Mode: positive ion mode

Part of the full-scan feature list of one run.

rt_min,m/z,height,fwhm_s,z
3.90,111.986,9.1e0,3,-
3.91,1229.217,8.4e0,2,-
3.92,633.154,3.4e1,2,-
3.92,667.097,2.7e1,3,-
3.92,141.960,3.1e1,7,-
3.92,649.135,1.3e1,3,-
3.92,187.965,5.6e0,2,-
3.93,663.065,1.0e1,4,-
3.93,448.103,8.1e0,6,-
3.96,186.961,3.2e1,10,-
3.96,111.983,1.3e1,7,-
3.97,757.240,2.0e1,4,-
3.97,580.164,6.1e0,4,-
3.98,110.018,1.2e1,6,-
3.98,114.965,7.1e0,5,-
3.99,291.180,2.1e1,3,-
3.99,102.086,6.1e0,3,-
4.00,100.507,7.1e0,7,-
4.01,128.953,3.7e1,4,-
4.01,126.968,3.0e0,4,-
4.02,128.959,3.7e1,4,-
4.02,172.002,1.3e1,5,-
4.02,303.886,4.1e0,4,-
4.03,632.654,1.1e1,2,-
4.03,112.015,1.3e1,7,-
4.03,114.971,9.1e0,4,-
4.03,403.252,5.1e0,3,-
4.04,652.811,3.5e1,4,2
4.04,1168.256,5.8e0,3,-
4.05,592.615,2.4e1,3,-
4.05,331.059,1.0e1,4,-
4.06,246.201,1.2e1,3,-
4.07,568.570,2.4e1,3,-
4.07,581.148,1.7e1,5,-
4.08,1069.142,2.7e1,2,-
4.08,293.075,2.3e1,3,-
4.08,478.571,1.5e1,3,-
4.08,595.189,1.4e1,4,-
4.08,674.541,6.1e0,3,-
4.09,481.988,1.8e1,3,-
4.09,197.112,4.1e0,3,-
4.10,610.274,2.4e1,5,-
4.10,612.186,2.4e1,3,-
4.11,158.007,1.7e1,8,-
4.12,141.960,3.2e1,8,-
4.12,186.960,3.1e1,6,-
4.13,115.975,6.3e0,4,-
4.14,112.965,8.1e0,4,-
4.14,171.986,8.1e0,4,-
4.14,159.107,1.0e1,6,-
4.15,619.083,3.5e1,5,-
4.15,592.109,3.4e1,2,-
4.15,100.506,5.1e0,3,-
4.16,664.078,3.5e1,4,1
4.16,330.562,2.0e1,4,-
4.16,901.156,1.1e1,4,-
4.17,182.988,7.5e0,4,-
4.18,112.016,1.1e1,4,-
4.18,612.183,1.1e1,4,-
4.21,128.955,3.4e1,10,-
4.22,114.964,8.2e0,5,-
4.23,111.021,2.9e1,19,-
4.24,102.094,6.1e0,4,-
4.25,186.958,2.3e1,5,-
4.26,581.155,9.1e0,5,-
4.27,650.079,3.1e1,3,-
4.27,112.016,1.6e1,9,-
4.30,651.090,2.6e1,4,-
4.30,918.366,1.1e1,3,-
4.30,110.018,9.1e0,8,-
4.33,141.962,2.9e1,5,-
4.34,115.967,1.1e1,14,-
4.35,741.207,3.2e1,3,-
4.35,102.090,5.1e0,5,-
4.37,117.936,7.1e0,5,-
4.38,105.037,2.1e1,3,-
4.38,147.045,1.7e1,4,-
4.38,395.100,1.4e1,2,-
4.38,111.983,9.3e0,5,-
4.38,572.289,3.0e0,5,-
4.39,337.063,2.1e1,3,-
4.40,520.343,1.9e1,4,-
4.40,158.005,1.6e1,2,-
4.40,110.018,1.1e1,4,-
4.41,623.133,3.1e1,4,-
4.41,1302.287,3.6e1,3,-
4.41,819.211,2.8e1,4,-
4.41,341.058,8.1e0,4,-
4.42,624.162,2.7e1,3,-
4.42,841.140,2.3e1,4,-
4.42,130.012,6.1e0,4,-
4.44,577.160,1.6e1,3,-
4.44,112.515,3.0e0,4,-
4.46,171.998,9.1e0,5,-
4.46,110.024,9.1e0,8,-
4.46,209.084,7.3e0,4,-
4.46,171.993,7.1e0,9,-
4.48,112.015,1.2e1,4,-
4.48,130.008,7.1e0,4,-
4.50,149.957,5.1e0,6,-
4.51,111.021,3.3e1,6,-
4.52,566.160,9.1e0,3,-
4.52,102.013,1.2e1,6,-
4.52,683.648,3.7e0,4,-
4.52,124.963,3.0e0,5,-
4.52,639.265,2.0e0,3,-
4.53,715.144,3.0e1,5,-
4.53,159.969,1.0e1,5,-
4.53,143.963,9.1e0,7,-
4.53,113.020,5.1e0,4,-
4.54,593.192,1.9e1,5,-
4.54,578.164,1.1e1,6,-
4.54,112.953,6.1e0,4,-
4.56,622.286,2.0e0,4,-
4.57,771.707,3.0e0,5,-
4.57,186.961,3.0e1,10,-
4.57,158.007,1.8e1,4,-
4.57,100.510,1.2e1,6,-
4.57,139.023,5.1e0,5,-
4.57,756.364,4.1e0,2,-
4.58,758.223,2.1e1,4,-
4.58,236.944,6.1e0,5,-
4.59,112.965,7.1e0,4,-
4.59,102.095,5.1e0,6,-
4.59,1012.413,2.0e0,4,-
4.60,145.932,1.6e1,6,-
4.60,130.007,8.1e0,9,-
4.61,597.175,7.1e0,3,-
4.62,208.950,5.1e0,3,-
4.63,112.017,1.5e1,6,-
4.65,312.131,1.6e1,4,-
4.65,539.238,1.5e1,3,-
4.66,158.002,1.2e1,4,-
4.66,112.954,6.1e0,5,-
4.68,331.161,2.8e1,4,-
4.69,608.411,1.4e1,4,-
4.70,112.963,9.1e0,4,-
4.71,102.018,1.0e1,6,-
4.71,110.522,4.1e0,3,-
4.73,450.117,3.7e1,4,-
4.74,102.093,7.1e0,3,-
4.74,149.020,4.1e0,4,-
4.75,186.962,3.3e1,14,-
4.76,656.214,7.1e0,5,-
4.76,419.226,4.1e0,2,-
4.77,110.021,1.5e1,14,-
4.77,117.938,1.0e1,4,-
4.78,142.962,5.1e0,4,-
4.79,111.021,3.4e1,17,-
4.80,596.167,1.2e1,3,-
4.82,128.953,3.8e1,18,-
4.82,111.522,5.4e0,6,-
4.82,126.961,3.0e0,4,-
4.83,147.048,3.1e1,4,-
4.84,428.070,1.7e1,3,-
4.84,828.177,1.3e1,4,-
4.85,1625.365,1.4e1,3,-
4.85,195.071,1.1e1,4,-
4.85,763.200,1.8e1,3,-
4.85,812.678,1.6e1,3,-
4.85,815.206,1.3e1,5,-
4.85,777.701,9.1e0,3,-
4.86,1596.362,1.4e1,4,-
4.86,1542.452,1.3e1,3,-
4.86,184.981,8.3e0,5,-
4.87,1594.362,3.3e1,5,-
4.87,648.098,2.5e1,4,-
4.87,649.071,2.2e1,5,-
4.87,111.985,1.7e1,8,-
4.87,102.088,6.1e0,4,-
4.88,405.596,5.1e0,4,-
4.90,385.131,3.6e1,3,-
4.90,625.175,1.8e1,5,-
4.91,141.962,3.2e1,13,-
4.91,156.971,1.2e1,9,-
4.94,115.964,1.4e1,5,-
4.95,171.990,6.1e0,4,-
4.96,567.189,1.6e1,4,-
4.96,608.308,3.0e0,7,-
4.96,117.934,5.1e0,6,-
4.97,114.970,8.1e0,7,-
4.99,115.968,1.6e1,6,-
4.99,100.510,9.8e0,8,-
4.99,131.976,7.1e0,3,-
5.01,141.964,3.7e1,5,-
5.01,126.969,4.1e0,6,-
5.01,157.037,2.0e0,2,-
5.02,189.092,1.1e1,3,-
5.03,209.155,2.9e1,4,-
5.03,569.821,1.3e1,4,-
5.05,111.522,6.1e0,9,-
5.06,110.019,1.8e1,18,-
5.06,111.987,1.7e1,6,-
5.07,158.004,1.6e1,7,-
5.07,112.020,1.9e1,9,-
5.07,169.980,1.5e1,4,-
5.08,111.983,1.4e1,6,-
5.09,509.144,2.7e1,4,-
5.09,559.147,1.0e1,3,-
5.10,143.965,8.1e0,5,-
